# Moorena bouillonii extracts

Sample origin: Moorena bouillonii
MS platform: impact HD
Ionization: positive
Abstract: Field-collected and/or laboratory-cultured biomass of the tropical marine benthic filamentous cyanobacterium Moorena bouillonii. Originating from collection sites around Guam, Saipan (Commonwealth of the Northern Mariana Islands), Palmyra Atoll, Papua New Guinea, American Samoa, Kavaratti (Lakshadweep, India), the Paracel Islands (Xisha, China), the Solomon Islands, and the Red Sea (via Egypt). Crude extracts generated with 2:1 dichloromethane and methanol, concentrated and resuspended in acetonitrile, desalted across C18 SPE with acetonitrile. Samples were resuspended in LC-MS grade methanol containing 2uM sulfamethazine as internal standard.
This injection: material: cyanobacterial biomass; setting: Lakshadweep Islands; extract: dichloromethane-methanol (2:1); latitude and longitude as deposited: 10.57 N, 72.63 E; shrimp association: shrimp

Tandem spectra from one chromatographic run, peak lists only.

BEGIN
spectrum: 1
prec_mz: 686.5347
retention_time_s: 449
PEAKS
116.044[20]
120.015[24]
290.232[14]
335.247[103]
336.251[30]
360.244[14]
374.259[415]
375.263[90]
376.262[13]
390.255[26]
683.530[11]
684.528[29]
684.666[12]
686.534[999]
END

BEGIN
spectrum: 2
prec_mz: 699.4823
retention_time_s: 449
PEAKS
116.043[121]
311.284[214]
374.259[490]
375.266[171]
392.271[99]
400.277[93]
407.259[112]
613.443[266]
614.449[79]
696.418[181]
696.590[340]
697.421[98]
697.592[152]
699.484[999]
END

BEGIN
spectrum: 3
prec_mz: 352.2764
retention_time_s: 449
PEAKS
98.031[999]
107.058[73]
112.084[74]
116.044[686]
140.083[185]
158.098[86]
163.128[64]
164.088[69]
201.148[58]
211.078[61]
251.066[178]
293.127[121]
294.130[73]
350.210[57]
END

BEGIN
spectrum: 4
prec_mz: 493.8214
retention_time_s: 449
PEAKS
84.997[72]
111.089[54]
114.064[416]
115.067[49]
142.062[462]
143.067[51]
164.086[999]
165.088[95]
192.083[198]
220.080[107]
248.114[91]
276.110[99]
305.176[64]
320.132[246]
END

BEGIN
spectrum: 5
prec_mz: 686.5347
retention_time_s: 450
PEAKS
116.044[15]
120.015[17]
290.233[13]
317.238[13]
335.247[109]
336.249[33]
360.242[11]
374.260[397]
375.264[100]
376.266[12]
390.254[20]
644.488[14]
684.549[19]
686.535[999]
END

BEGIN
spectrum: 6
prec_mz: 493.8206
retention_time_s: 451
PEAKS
84.998[70]
114.064[391]
115.068[36]
142.062[589]
164.086[999]
165.090[136]
192.083[184]
220.081[141]
248.113[73]
276.110[87]
305.177[69]
313.154[34]
320.133[228]
321.136[56]
END

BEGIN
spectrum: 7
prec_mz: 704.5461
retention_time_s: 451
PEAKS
116.044[59]
164.084[62]
248.113[30]
352.276[46]
353.257[31]
374.259[608]
375.265[284]
376.270[61]
390.254[55]
392.267[65]
407.258[126]
408.262[31]
702.567[256]
704.545[999]
END

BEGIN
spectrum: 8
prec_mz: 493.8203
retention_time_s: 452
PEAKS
84.997[46]
111.090[40]
114.064[481]
135.055[54]
142.062[534]
143.065[51]
164.086[999]
165.089[119]
192.082[239]
220.080[133]
248.113[72]
276.109[71]
320.133[260]
321.136[55]
END

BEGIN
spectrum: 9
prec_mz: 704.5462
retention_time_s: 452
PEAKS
116.044[51]
164.084[47]
248.185[37]
353.258[40]
374.259[645]
375.265[311]
376.271[52]
390.254[37]
392.273[42]
407.259[152]
434.282[38]
702.506[38]
702.566[254]
704.545[999]
END

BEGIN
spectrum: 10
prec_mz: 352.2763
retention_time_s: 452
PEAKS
69.036[97]
83.054[105]
98.031[999]
109.071[75]
116.044[875]
117.047[66]
140.082[85]
158.097[149]
179.047[75]
181.063[61]
235.079[123]
251.068[179]
293.122[133]
294.122[69]
END

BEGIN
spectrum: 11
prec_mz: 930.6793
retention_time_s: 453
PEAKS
319.224[149]
334.178[130]
417.267[254]
544.372[187]
559.392[94]
602.375[316]
603.380[133]
620.382[119]
632.385[97]
635.375[274]
636.379[91]
927.723[131]
928.671[263]
930.682[999]
END

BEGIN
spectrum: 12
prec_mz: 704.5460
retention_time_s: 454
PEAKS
116.043[35]
120.016[35]
164.083[36]
248.113[27]
353.260[34]
355.273[25]
374.260[639]
375.264[229]
376.268[38]
407.259[94]
408.260[26]
434.282[24]
702.568[134]
704.546[999]
END

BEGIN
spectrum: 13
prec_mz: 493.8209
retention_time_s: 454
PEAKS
84.997[77]
111.089[49]
114.064[432]
115.067[50]
142.062[568]
143.066[69]
164.086[999]
165.089[151]
192.083[220]
220.080[134]
248.114[79]
276.110[64]
320.133[265]
321.135[60]
END

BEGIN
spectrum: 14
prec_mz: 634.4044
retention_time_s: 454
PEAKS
156.116[61]
210.130[67]
224.150[164]
225.057[115]
239.074[459]
240.077[66]
268.252[171]
352.166[94]
366.182[536]
367.189[88]
479.271[221]
480.270[79]
632.527[102]
634.403[999]
END

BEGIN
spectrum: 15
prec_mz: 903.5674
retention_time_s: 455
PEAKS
537.250[148]
538.255[313]
565.245[280]
591.261[134]
607.254[172]
608.262[119]
609.271[247]
624.260[143]
625.266[999]
626.271[426]
885.556[277]
886.562[175]
901.549[114]
903.571[835]
END

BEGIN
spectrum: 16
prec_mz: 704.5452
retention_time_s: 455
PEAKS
116.043[20]
120.016[25]
246.168[43]
353.260[34]
374.259[643]
375.265[248]
376.270[49]
390.255[23]
407.258[69]
408.261[24]
434.284[20]
684.556[21]
702.566[153]
704.545[999]
END

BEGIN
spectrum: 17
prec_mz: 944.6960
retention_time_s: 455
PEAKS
206.134[112]
334.178[139]
366.171[122]
431.283[243]
432.286[108]
459.316[139]
545.360[106]
558.387[118]
616.394[284]
617.399[241]
634.402[137]
649.392[289]
664.416[114]
944.696[999]
END

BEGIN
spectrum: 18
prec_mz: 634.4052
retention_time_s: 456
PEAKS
156.115[73]
224.149[211]
225.057[123]
239.074[438]
268.250[197]
352.166[73]
366.181[540]
367.182[98]
479.272[220]
480.269[58]
631.492[78]
632.519[57]
632.620[49]
634.403[999]
END

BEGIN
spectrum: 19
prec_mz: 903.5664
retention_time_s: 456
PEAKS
503.243[129]
537.247[222]
538.255[408]
565.243[376]
566.248[129]
581.273[127]
607.253[241]
609.272[165]
625.267[999]
626.269[443]
885.556[400]
886.559[130]
901.559[129]
903.569[910]
END

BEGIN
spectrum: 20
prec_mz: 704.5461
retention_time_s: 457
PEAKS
116.043[24]
148.051[39]
246.168[80]
290.234[29]
316.251[27]
353.260[32]
374.259[600]
375.265[207]
376.268[35]
390.254[26]
407.259[69]
434.283[24]
702.566[219]
704.545[999]
END

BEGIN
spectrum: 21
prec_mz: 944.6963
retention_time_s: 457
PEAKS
206.134[107]
308.137[108]
334.178[157]
366.170[143]
422.234[112]
431.283[262]
459.315[116]
545.355[108]
616.394[307]
617.398[173]
632.389[131]
634.404[163]
649.392[212]
944.695[999]
END

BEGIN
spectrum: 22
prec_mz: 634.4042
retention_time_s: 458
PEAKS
224.148[109]
225.059[95]
239.075[458]
268.249[54]
352.168[64]
353.162[48]
366.181[452]
367.188[67]
375.261[51]
479.269[288]
480.270[75]
631.490[63]
632.524[85]
634.402[999]
END

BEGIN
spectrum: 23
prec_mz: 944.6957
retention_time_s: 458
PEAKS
206.135[133]
334.177[140]
366.174[117]
431.283[300]
459.316[169]
544.367[87]
545.358[118]
558.386[104]
616.394[321]
617.399[209]
632.389[135]
634.403[134]
649.392[176]
944.695[999]
END

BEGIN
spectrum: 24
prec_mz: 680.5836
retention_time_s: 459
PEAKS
116.043[160]
142.098[67]
156.114[59]
184.148[91]
198.168[113]
212.185[124]
226.200[154]
237.209[50]
268.250[999]
269.253[168]
352.276[44]
374.258[206]
644.524[56]
677.551[41]
END

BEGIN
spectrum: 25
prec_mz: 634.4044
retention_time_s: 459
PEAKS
116.044[51]
123.016[55]
224.146[112]
225.057[89]
239.075[513]
240.076[76]
352.163[112]
366.181[337]
367.182[52]
375.262[71]
479.268[246]
480.269[90]
632.520[76]
634.405[999]
END

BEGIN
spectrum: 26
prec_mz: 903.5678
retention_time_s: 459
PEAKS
503.245[104]
521.256[114]
537.250[160]
538.256[289]
565.242[269]
566.250[138]
591.264[112]
607.253[157]
625.266[999]
626.268[412]
627.278[98]
885.558[237]
886.562[146]
903.571[875]
END

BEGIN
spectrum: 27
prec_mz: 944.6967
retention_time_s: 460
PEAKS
206.134[110]
334.178[146]
366.171[149]
431.283[279]
459.316[143]
544.372[98]
545.358[100]
558.387[129]
616.394[265]
617.399[176]
632.388[96]
634.405[135]
649.391[184]
944.696[999]
END

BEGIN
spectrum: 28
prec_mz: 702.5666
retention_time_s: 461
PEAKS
148.050[200]
246.169[431]
247.170[76]
290.232[94]
316.251[96]
374.260[999]
375.265[632]
376.270[147]
390.255[108]
392.269[82]
407.258[394]
434.282[143]
684.553[93]
702.564[957]
END

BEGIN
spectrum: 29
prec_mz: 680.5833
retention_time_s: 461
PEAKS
116.043[81]
142.099[56]
156.116[51]
170.133[58]
184.150[106]
198.168[86]
212.182[91]
219.194[53]
226.200[174]
237.208[50]
268.251[999]
269.253[193]
374.260[90]
644.524[39]
END

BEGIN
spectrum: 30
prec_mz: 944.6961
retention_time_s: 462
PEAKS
206.135[109]
308.136[100]
334.177[145]
366.172[141]
431.284[286]
459.316[132]
545.359[113]
558.386[126]
616.393[314]
617.398[187]
632.388[127]
634.405[135]
649.393[195]
944.696[999]
END

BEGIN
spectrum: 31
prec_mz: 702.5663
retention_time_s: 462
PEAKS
148.050[204]
246.169[372]
290.233[116]
316.251[101]
374.260[999]
375.266[707]
376.269[162]
390.256[169]
392.269[140]
407.258[511]
408.261[116]
434.283[113]
684.558[112]
702.566[783]
END

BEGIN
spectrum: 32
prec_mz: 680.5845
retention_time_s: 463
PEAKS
116.043[71]
128.082[53]
142.099[52]
156.116[42]
163.126[37]
170.133[55]
184.151[87]
198.166[120]
212.183[116]
226.200[107]
237.210[29]
268.250[999]
269.253[192]
374.259[75]
END

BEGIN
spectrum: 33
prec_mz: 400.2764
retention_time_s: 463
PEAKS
123.019[39]
167.973[25]
398.261[37]
400.277[999]
END

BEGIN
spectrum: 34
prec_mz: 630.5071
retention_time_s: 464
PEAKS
98.030[39]
116.044[152]
117.046[13]
138.029[13]
224.147[12]
239.073[33]
366.182[29]
374.259[999]
375.263[247]
376.267[24]
392.269[13]
479.270[25]
628.519[19]
630.507[104]
END

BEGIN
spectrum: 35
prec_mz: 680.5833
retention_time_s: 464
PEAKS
116.044[86]
128.082[37]
142.099[51]
156.115[41]
170.134[30]
184.150[65]
198.167[108]
212.185[150]
219.196[33]
226.200[123]
227.204[34]
268.251[999]
269.255[219]
374.258[71]
END

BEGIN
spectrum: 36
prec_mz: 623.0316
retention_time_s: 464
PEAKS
116.044[95]
289.932[70]
331.946[86]
351.952[90]
393.964[170]
413.972[128]
415.967[145]
455.984[200]
475.990[188]
477.987[324]
540.004[765]
541.009[90]
558.017[216]
623.031[999]
END

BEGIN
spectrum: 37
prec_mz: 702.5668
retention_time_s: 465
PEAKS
148.050[123]
164.083[98]
220.152[114]
246.167[230]
248.185[73]
290.236[118]
374.259[938]
375.267[999]
376.270[207]
390.255[190]
392.270[209]
407.258[689]
408.260[174]
702.567[511]
END

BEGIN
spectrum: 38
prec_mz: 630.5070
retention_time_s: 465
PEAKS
98.030[37]
116.044[148]
117.047[16]
138.027[19]
224.148[15]
239.073[21]
352.275[14]
366.181[20]
374.260[999]
375.263[244]
376.266[32]
392.271[15]
479.269[14]
630.508[95]
END

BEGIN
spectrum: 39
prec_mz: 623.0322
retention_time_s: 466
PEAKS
116.044[106]
289.932[59]
331.945[104]
351.952[83]
393.963[192]
413.970[127]
415.965[123]
455.985[156]
475.992[170]
477.986[335]
540.003[887]
541.006[87]
558.016[288]
623.031[999]
END

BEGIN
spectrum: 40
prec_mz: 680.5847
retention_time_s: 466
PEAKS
116.044[107]
128.081[56]
181.136[43]
184.151[72]
198.167[100]
212.185[75]
219.196[56]
226.200[75]
237.205[80]
268.250[999]
269.252[203]
374.260[68]
616.389[41]
678.491[42]
END

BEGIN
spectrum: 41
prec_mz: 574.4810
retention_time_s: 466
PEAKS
120.015[61]
195.085[26]
291.233[20]
374.260[816]
375.264[174]
376.262[20]
507.274[21]
533.254[17]
535.268[135]
536.280[50]
571.465[53]
571.602[42]
572.468[26]
574.479[999]
END

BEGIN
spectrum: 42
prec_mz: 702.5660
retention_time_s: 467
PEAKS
148.051[98]
164.083[119]
220.151[122]
246.168[188]
248.184[103]
290.235[163]
374.259[809]
375.266[999]
376.270[265]
390.255[205]
392.272[245]
407.258[739]
408.262[190]
702.564[380]
END

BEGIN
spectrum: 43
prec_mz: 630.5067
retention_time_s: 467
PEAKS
98.030[36]
116.044[155]
120.015[17]
138.028[11]
239.074[15]
352.276[17]
366.180[16]
374.259[999]
375.262[230]
376.265[31]
630.508[95]
END

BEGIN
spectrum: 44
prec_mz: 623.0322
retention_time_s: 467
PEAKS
116.043[104]
289.931[57]
331.946[95]
351.951[62]
393.965[158]
413.972[119]
415.965[104]
455.983[163]
475.993[166]
477.986[298]
540.003[884]
541.005[104]
558.017[241]
623.032[999]
END

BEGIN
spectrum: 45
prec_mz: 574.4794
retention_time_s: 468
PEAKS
267.106[23]
290.237[26]
360.241[29]
374.260[755]
375.262[220]
376.261[26]
535.269[185]
536.277[30]
571.401[35]
571.460[85]
571.504[31]
571.608[52]
572.466[42]
574.479[999]
END

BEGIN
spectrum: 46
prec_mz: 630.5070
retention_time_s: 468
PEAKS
98.031[47]
116.043[162]
120.015[13]
138.028[19]
239.074[19]
352.276[12]
366.182[16]
374.259[999]
375.263[252]
376.266[31]
630.506[92]
END

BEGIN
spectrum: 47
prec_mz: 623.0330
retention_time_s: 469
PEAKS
116.044[191]
331.945[75]
351.950[102]
393.964[190]
413.972[119]
415.969[93]
455.983[161]
457.979[58]
475.989[175]
477.985[302]
540.004[734]
541.005[71]
558.016[244]
623.031[999]
END

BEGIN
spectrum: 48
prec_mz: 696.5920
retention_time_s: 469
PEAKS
116.044[64]
167.045[34]
248.186[37]
296.152[31]
311.287[141]
340.143[61]
352.278[38]
358.156[90]
374.259[154]
375.267[68]
400.276[238]
401.280[58]
407.256[64]
696.591[999]
END

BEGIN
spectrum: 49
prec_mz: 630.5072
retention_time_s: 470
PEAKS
98.030[42]
116.044[154]
117.047[11]
120.016[12]
138.028[15]
352.275[15]
374.259[999]
375.262[250]
376.264[31]
392.271[14]
630.507[86]
END

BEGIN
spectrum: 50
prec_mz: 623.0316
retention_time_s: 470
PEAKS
116.043[273]
331.943[100]
351.951[58]
393.962[165]
413.971[122]
415.967[105]
455.983[132]
475.990[156]
477.985[316]
540.005[878]
541.010[91]
558.013[271]
620.393[55]
623.033[999]
END

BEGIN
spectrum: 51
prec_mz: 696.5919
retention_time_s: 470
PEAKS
116.044[74]
220.151[39]
248.186[34]
296.152[64]
311.285[143]
340.142[37]
352.275[56]
358.153[85]
374.259[144]
375.267[111]
400.278[314]
401.278[68]
407.256[85]
696.591[999]
END

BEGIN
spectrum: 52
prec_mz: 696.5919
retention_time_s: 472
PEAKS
116.043[150]
164.085[41]
167.046[31]
193.065[31]
311.284[115]
340.143[47]
352.278[45]
358.153[86]
374.259[147]
375.268[74]
400.276[288]
401.282[87]
407.261[52]
696.591[999]
END

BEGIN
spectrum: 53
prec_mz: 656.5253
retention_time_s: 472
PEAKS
98.030[68]
116.044[346]
138.029[15]
248.183[17]
283.254[25]
352.275[56]
374.259[999]
375.262[295]
376.263[40]
431.344[18]
653.533[34]
654.527[21]
654.603[15]
656.524[145]
END

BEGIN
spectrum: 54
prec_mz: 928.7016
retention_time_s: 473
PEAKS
262.129[28]
376.201[20]
377.209[11]
503.307[39]
574.443[13]
616.394[78]
617.395[29]
649.193[40]
688.522[12]
689.526[11]
799.563[11]
815.609[10]
926.684[54]
928.702[999]
END

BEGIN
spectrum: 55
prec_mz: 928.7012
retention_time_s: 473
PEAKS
262.128[53]
376.204[37]
503.306[48]
504.312[11]
574.442[13]
616.394[72]
617.391[41]
649.195[28]
650.195[17]
688.512[18]
689.522[16]
815.615[19]
926.682[54]
928.699[999]
END

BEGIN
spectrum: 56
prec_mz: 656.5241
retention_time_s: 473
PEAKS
98.030[50]
116.044[321]
117.045[17]
120.016[20]
138.030[15]
352.275[57]
353.280[26]
374.260[999]
375.264[231]
376.263[35]
431.343[16]
653.527[24]
654.535[17]
656.526[142]
END

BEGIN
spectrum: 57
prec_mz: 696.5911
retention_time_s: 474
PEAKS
98.030[42]
116.043[185]
246.168[64]
290.235[59]
311.283[177]
340.145[42]
352.279[67]
358.156[91]
374.259[169]
375.267[86]
400.276[288]
401.278[51]
407.257[60]
696.592[999]
END

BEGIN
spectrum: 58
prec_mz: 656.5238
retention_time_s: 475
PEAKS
98.030[29]
116.043[192]
120.015[23]
132.077[13]
352.278[18]
374.259[999]
375.263[257]
376.263[21]
398.221[12]
431.342[31]
653.529[35]
654.538[25]
654.608[18]
656.531[86]
END

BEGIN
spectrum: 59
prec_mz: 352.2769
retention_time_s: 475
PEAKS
83.053[62]
95.056[144]
98.030[999]
99.034[78]
107.055[64]
112.085[78]
116.043[817]
121.073[85]
135.090[81]
140.083[121]
158.096[135]
293.124[158]
350.185[74]
352.279[74]
END

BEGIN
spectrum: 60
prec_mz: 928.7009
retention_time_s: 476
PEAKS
262.130[39]
263.133[19]
376.202[60]
503.304[49]
574.444[15]
616.390[108]
617.397[43]
618.397[20]
649.196[31]
650.196[18]
800.552[15]
815.616[17]
926.689[377]
928.700[999]
END

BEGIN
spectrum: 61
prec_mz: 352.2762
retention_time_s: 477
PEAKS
69.036[61]
83.054[82]
98.031[999]
111.091[52]
116.043[794]
117.047[70]
123.090[51]
149.110[68]
158.095[116]
237.102[56]
251.068[128]
293.121[66]
295.124[50]
352.277[49]
END

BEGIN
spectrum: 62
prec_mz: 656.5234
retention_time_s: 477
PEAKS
98.030[43]
116.043[174]
140.083[32]
163.089[26]
302.201[23]
374.259[999]
375.263[213]
376.274[30]
431.345[31]
493.301[22]
527.439[23]
653.535[74]
654.535[34]
656.532[112]
END

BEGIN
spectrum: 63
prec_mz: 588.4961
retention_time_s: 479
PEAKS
123.092[11]
209.060[14]
239.085[9]
267.110[11]
290.235[12]
364.283[14]
374.260[621]
375.263[129]
376.268[12]
585.462[18]
585.513[11]
586.475[28]
588.497[999]
END

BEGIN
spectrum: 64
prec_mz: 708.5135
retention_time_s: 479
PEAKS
116.044[175]
352.275[139]
374.261[144]
375.262[164]
376.267[236]
439.202[211]
495.264[923]
496.264[245]
551.327[987]
552.332[476]
607.391[999]
608.394[441]
663.454[682]
664.457[338]
END

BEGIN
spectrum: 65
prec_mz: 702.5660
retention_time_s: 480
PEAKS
135.041[116]
148.050[362]
246.168[707]
247.172[114]
290.234[149]
316.251[156]
374.259[999]
375.265[668]
376.270[133]
390.255[177]
407.258[475]
408.261[127]
422.282[114]
702.564[153]
END

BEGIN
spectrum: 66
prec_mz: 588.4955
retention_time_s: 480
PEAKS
120.016[31]
223.080[10]
248.184[18]
250.238[10]
290.234[14]
374.260[643]
375.265[159]
376.264[31]
585.514[15]
586.455[14]
586.605[11]
588.496[999]
END

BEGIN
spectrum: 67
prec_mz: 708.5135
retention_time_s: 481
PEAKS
246.166[127]
374.257[117]
375.264[121]
376.267[163]
439.200[170]
495.263[819]
496.266[219]
551.327[999]
552.332[343]
607.391[999]
608.397[511]
609.395[141]
663.456[727]
664.462[400]
END

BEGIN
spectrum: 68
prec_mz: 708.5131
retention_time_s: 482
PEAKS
247.171[78]
374.261[121]
375.261[118]
376.265[163]
439.198[145]
495.264[799]
496.267[289]
551.326[999]
552.330[358]
553.331[98]
607.390[760]
608.394[391]
663.454[682]
664.457[333]
END

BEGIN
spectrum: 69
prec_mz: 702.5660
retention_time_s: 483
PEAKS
135.041[97]
148.050[358]
246.168[702]
247.171[116]
290.234[156]
316.252[146]
374.260[999]
375.266[673]
376.269[138]
390.254[192]
407.258[456]
408.262[104]
684.555[115]
702.565[137]
END

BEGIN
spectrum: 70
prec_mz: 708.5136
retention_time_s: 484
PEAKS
374.260[104]
375.263[131]
376.267[212]
377.271[100]
409.263[102]
439.202[144]
495.263[972]
496.265[359]
551.329[999]
552.329[414]
607.393[881]
608.392[391]
663.455[798]
664.457[425]
END

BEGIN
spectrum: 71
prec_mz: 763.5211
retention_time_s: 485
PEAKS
97.045[34]
98.034[34]
101.042[999]
102.046[61]
116.045[117]
246.168[33]
268.250[28]
352.275[65]
374.260[134]
375.264[65]
407.261[62]
702.571[39]
760.701[30]
761.576[29]
END

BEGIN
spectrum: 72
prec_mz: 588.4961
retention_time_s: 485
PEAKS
120.016[60]
283.101[12]
290.234[45]
351.197[18]
360.247[13]
374.259[776]
375.267[195]
376.265[25]
585.476[13]
586.456[13]
588.495[999]
END

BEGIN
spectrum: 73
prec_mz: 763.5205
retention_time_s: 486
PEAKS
101.042[999]
102.045[28]
116.043[188]
148.050[47]
246.172[33]
352.277[90]
374.256[148]
375.270[54]
407.260[65]
702.564[46]
760.572[49]
760.709[36]
761.587[31]
761.716[37]
END

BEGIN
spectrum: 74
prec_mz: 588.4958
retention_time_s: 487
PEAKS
120.015[41]
138.029[17]
181.062[13]
290.234[34]
313.114[10]
321.227[15]
374.259[692]
375.261[202]
376.264[25]
558.011[12]
563.309[9]
585.404[9]
588.495[999]
END

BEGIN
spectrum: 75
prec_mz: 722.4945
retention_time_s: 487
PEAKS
116.044[209]
268.249[16]
352.275[56]
439.200[22]
495.267[103]
496.268[36]
551.327[124]
552.329[38]
607.393[82]
608.392[38]
663.453[47]
664.458[19]
685.437[999]
686.440[322]
END

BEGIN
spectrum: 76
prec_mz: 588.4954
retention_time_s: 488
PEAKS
120.016[56]
138.028[38]
197.059[17]
211.077[18]
250.238[16]
277.206[19]
321.233[21]
374.259[984]
375.263[208]
376.265[29]
585.443[22]
585.479[26]
586.474[18]
588.495[999]
END

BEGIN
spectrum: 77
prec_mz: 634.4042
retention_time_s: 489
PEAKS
210.131[67]
224.147[122]
225.058[94]
239.073[449]
352.161[68]
366.181[410]
367.183[89]
374.262[36]
479.271[259]
480.272[79]
563.466[76]
632.526[43]
632.616[36]
634.403[999]
END

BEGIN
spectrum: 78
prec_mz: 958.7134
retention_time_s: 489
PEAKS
221.095[10]
262.123[19]
376.202[12]
503.309[33]
616.393[149]
617.397[53]
635.405[10]
648.408[18]
956.699[25]
958.712[999]
END

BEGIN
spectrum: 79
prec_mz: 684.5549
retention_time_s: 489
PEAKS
120.015[30]
138.028[15]
277.200[12]
333.267[13]
374.259[999]
375.262[237]
376.267[27]
684.554[956]
END

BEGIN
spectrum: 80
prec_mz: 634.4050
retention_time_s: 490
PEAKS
156.116[56]
224.148[111]
225.059[81]
239.074[397]
240.079[42]
246.131[54]
352.167[81]
366.182[302]
367.181[65]
479.268[231]
480.273[77]
563.467[54]
632.615[41]
634.403[999]
END

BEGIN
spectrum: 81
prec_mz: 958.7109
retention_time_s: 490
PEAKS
262.126[31]
376.206[20]
503.303[29]
504.312[18]
616.396[153]
617.399[49]
648.423[19]
671.832[12]
686.569[12]
956.714[11]
958.711[999]
END

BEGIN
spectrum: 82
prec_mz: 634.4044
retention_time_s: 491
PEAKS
124.996[36]
224.148[130]
225.056[192]
239.074[607]
240.078[69]
246.133[43]
352.164[112]
353.173[38]
366.181[423]
367.186[107]
479.268[214]
480.270[60]
563.458[70]
634.404[999]
END

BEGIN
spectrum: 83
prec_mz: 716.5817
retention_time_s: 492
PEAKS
158.095[22]
365.291[26]
374.259[723]
375.264[210]
392.270[43]
400.276[26]
406.294[33]
434.281[23]
713.597[69]
713.708[41]
714.566[86]
714.646[29]
714.704[25]
716.583[999]
END

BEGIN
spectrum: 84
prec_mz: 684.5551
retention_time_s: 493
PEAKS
120.016[39]
138.028[17]
333.267[11]
374.259[999]
375.263[226]
376.265[26]
684.555[841]
END

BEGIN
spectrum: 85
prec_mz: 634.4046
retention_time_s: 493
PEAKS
156.116[65]
210.129[38]
224.149[140]
225.059[106]
239.074[514]
240.074[50]
246.131[50]
352.164[105]
355.254[36]
366.181[371]
367.183[65]
479.269[243]
480.272[50]
634.405[999]
END

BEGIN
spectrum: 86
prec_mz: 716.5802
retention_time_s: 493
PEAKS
123.015[19]
352.274[14]
365.296[32]
374.260[662]
375.263[167]
376.271[21]
392.268[38]
406.283[25]
407.291[16]
434.282[19]
656.556[20]
713.588[55]
714.569[78]
716.583[999]
END

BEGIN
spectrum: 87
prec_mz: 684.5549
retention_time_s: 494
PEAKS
120.016[29]
138.029[16]
333.266[13]
374.259[916]
375.263[220]
376.267[24]
684.555[999]
END

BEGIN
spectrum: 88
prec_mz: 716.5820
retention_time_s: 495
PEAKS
116.043[11]
138.029[15]
352.275[18]
365.292[24]
374.259[707]
375.262[144]
376.267[27]
392.271[19]
406.290[29]
434.286[27]
713.590[32]
713.714[11]
714.581[58]
716.581[999]
END

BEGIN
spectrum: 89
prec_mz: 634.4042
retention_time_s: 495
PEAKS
210.133[38]
224.148[148]
225.057[126]
225.149[34]
239.074[425]
240.075[52]
246.132[48]
352.164[122]
366.181[407]
367.185[106]
479.270[306]
480.270[57]
632.615[39]
634.403[999]
END

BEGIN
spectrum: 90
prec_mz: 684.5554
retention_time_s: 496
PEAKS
120.015[29]
138.028[14]
333.266[12]
374.259[837]
375.263[208]
376.266[23]
569.492[10]
684.555[999]
END

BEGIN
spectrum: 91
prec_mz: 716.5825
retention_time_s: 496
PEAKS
116.044[14]
352.278[19]
365.298[29]
374.259[640]
375.263[200]
376.272[19]
392.269[27]
393.280[11]
406.285[16]
407.293[12]
434.283[29]
713.594[24]
714.568[47]
716.582[999]
END
